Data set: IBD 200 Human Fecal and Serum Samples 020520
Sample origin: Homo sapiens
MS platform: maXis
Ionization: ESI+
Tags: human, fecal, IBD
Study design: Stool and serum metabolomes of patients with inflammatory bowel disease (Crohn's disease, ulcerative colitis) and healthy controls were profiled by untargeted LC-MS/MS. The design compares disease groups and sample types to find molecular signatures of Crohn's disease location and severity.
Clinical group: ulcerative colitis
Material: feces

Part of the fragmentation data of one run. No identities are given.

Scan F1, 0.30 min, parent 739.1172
* (100.074;124)
* (101.058;144)
* (118.085;1000)
* (119.090;55)
* (622.030;335)

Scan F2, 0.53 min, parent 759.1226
* (121.063;365)
* (122.067;37)
* (138.090;213)
* (622.029;1000)
* (623.031;148)

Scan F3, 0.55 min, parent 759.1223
* (121.063;411)
* (122.067;36)
* (138.090;204)
* (622.029;1000)
* (623.032;147)

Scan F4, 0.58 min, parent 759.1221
* (121.063;412)
* (122.067;54)
* (138.090;224)
* (622.029;1000)
* (623.031;119)

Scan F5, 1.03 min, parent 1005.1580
* (189.065;96)
* (323.104;1000)
* (324.107;135)
* (325.105;82)
* (340.131;179)
* (367.096;899)
* (368.095;172)
* (384.121;847)
* (385.122;168)
* (386.133;85)

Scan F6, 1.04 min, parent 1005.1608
* (189.067;147)
* (323.104;1000)
* (324.106;167)
* (325.106;86)
* (340.129;112)
* (367.096;839)
* (368.098;97)
* (369.092;55)
* (384.122;553)
* (385.123;102)

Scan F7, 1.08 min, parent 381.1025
* (107.048;122)
* (114.036;83)
* (160.041;427)
* (183.057;97)
* (189.068;1000)
* (191.080;108)
* (243.113;76)
* (277.099;117)
* (305.094;119)
* (323.105;366)

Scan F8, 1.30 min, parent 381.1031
* (107.048;123)
* (160.041;498)
* (183.058;103)
* (189.068;1000)
* (191.080;124)
* (217.060;74)
* (229.064;78)
* (277.099;108)
* (305.094;94)
* (323.105;419)

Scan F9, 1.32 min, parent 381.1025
* (87.025;129)
* (107.048;642)
* (114.036;641)
* (122.059;118)
* (134.059;133)
* (160.041;857)
* (189.067;1000)
* (191.080;169)
* (217.060;119)
* (243.112;139)

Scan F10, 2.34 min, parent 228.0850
* (87.026;128)
* (107.048;134)
* (114.036;324)
* (122.059;1000)
* (134.058;97)
* (148.075;165)
* (160.041;127)
* (163.086;189)
* (173.074;105)
* (180.065;98)

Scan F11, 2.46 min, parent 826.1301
* (188.068;258)
* (205.097;198)
* (464.528;38)
* (622.030;1000)
* (623.027;204)
* (624.041;38)
* (644.013;50)

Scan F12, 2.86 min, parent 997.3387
* (109.029;63)
* (169.047;47)
* (187.061;124)
* (229.064;52)
* (247.079;1000)
* (248.082;114)
* (325.114;54)
* (521.238;47)

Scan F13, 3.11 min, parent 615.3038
* (102.054;68)
* (173.054;220)
* (215.138;1000)
* (216.138;233)
* (228.099;65)
* (239.019;68)
* (274.101;81)
* (302.096;717)
* (373.172;142)
* (401.166;117)

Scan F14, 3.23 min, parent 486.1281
* (86.095;75)
* (160.041;1000)
* (183.113;76)
* (201.124;76)
* (243.133;101)
* (323.107;73)
* (332.057;117)
* (339.168;99)
* (349.082;493)
* (350.087;178)

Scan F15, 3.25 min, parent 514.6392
* (114.035;107)
* (160.041;1000)
* (161.046;122)
* (234.021;59)
* (255.044;62)
* (278.042;61)
* (295.206;65)
* (298.047;59)
* (309.051;54)
* (349.085;514)

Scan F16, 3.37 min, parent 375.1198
* (107.048;312)
* (114.036;356)
* (122.058;204)
* (160.041;1000)
* (189.068;299)
* (217.059;199)
* (243.041;198)
* (255.044;192)
* (323.108;212)
* (349.084;780)

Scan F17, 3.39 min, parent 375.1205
* (107.047;258)
* (114.036;395)
* (122.058;249)
* (160.041;1000)
* (189.067;346)
* (217.059;166)
* (255.041;202)
* (311.102;157)
* (323.106;214)
* (349.083;647)

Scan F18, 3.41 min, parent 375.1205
* (107.048;196)
* (114.036;288)
* (122.059;211)
* (160.042;1000)
* (189.068;332)
* (217.060;198)
* (255.043;256)
* (311.101;205)
* (323.104;181)
* (349.084;692)

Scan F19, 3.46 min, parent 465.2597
* (70.064;437)
* (156.047;1000)
* (173.073;540)
* (201.069;385)
* (215.117;631)
* (243.112;255)
* (260.137;998)
* (298.177;225)
* (302.160;712)
* (331.080;911)

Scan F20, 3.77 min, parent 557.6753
* (114.034;78)
* (116.068;77)
* (122.059;81)
* (160.042;1000)
* (161.046;101)
* (217.058;78)
* (311.100;128)
* (323.103;249)
* (324.108;98)
* (349.085;403)

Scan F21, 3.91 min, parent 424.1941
* (120.079;70)
* (124.076;270)
* (138.086;48)
* (180.099;1000)
* (181.105;110)
* (303.173;86)
* (313.212;36)

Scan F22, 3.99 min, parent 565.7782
* (457.202;216)
* (457.711;158)
* (512.244;123)
* (512.742;97)
* (526.754;272)
* (527.756;187)
* (535.759;1000)
* (536.262;488)
* (536.768;285)
* (565.771;606)

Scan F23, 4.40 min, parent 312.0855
* (92.047;68)
* (108.044;308)
* (156.010;406)
* (156.076;1000)
* (157.077;86)
* (218.022;292)
* (230.079;97)
* (237.109;89)
* (245.100;179)
* (312.082;103)

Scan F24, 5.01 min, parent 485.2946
* (209.130;49)
* (319.239;90)
* (337.252;354)
* (338.254;93)
* (412.283;1000)
* (413.283;365)
* (430.294;274)
* (431.295;56)
* (466.318;87)
* (470.291;140)

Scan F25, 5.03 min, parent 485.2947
* (213.162;75)
* (319.239;90)
* (337.251;283)
* (338.255;103)
* (412.284;1000)
* (413.283;398)
* (430.296;424)
* (448.309;97)
* (466.319;108)
* (470.290;164)

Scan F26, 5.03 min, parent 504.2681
* (137.058;31)
* (220.924;27)
* (325.160;34)
* (442.265;39)
* (468.242;78)
* (486.253;110)
* (487.250;31)
* (504.262;1000)

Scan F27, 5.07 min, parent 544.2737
* (123.041;25)
* (140.069;26)
* (453.263;19)
* (508.247;28)
* (510.275;35)
* (526.255;63)
* (542.247;31)
* (544.267;1000)

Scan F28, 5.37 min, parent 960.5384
* (159.028;92)
* (163.058;304)
* (203.178;111)
* (339.090;101)
* (423.361;860)
* (424.365;213)
* (441.371;1000)
* (442.376;279)
* (443.382;98)
* (599.394;274)

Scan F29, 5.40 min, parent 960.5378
* (141.017;127)
* (145.047;92)
* (163.058;148)
* (339.093;111)
* (405.358;97)
* (423.363;867)
* (424.365;249)
* (441.372;1000)
* (442.377;232)
* (599.393;264)

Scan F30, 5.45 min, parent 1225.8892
* (355.263;94)
* (373.273;388)
* (374.277;79)
* (391.283;54)
* (781.560;26)
* (799.573;116)
* (800.577;56)
* (817.583;1000)
* (818.587;525)
* (819.589;138)
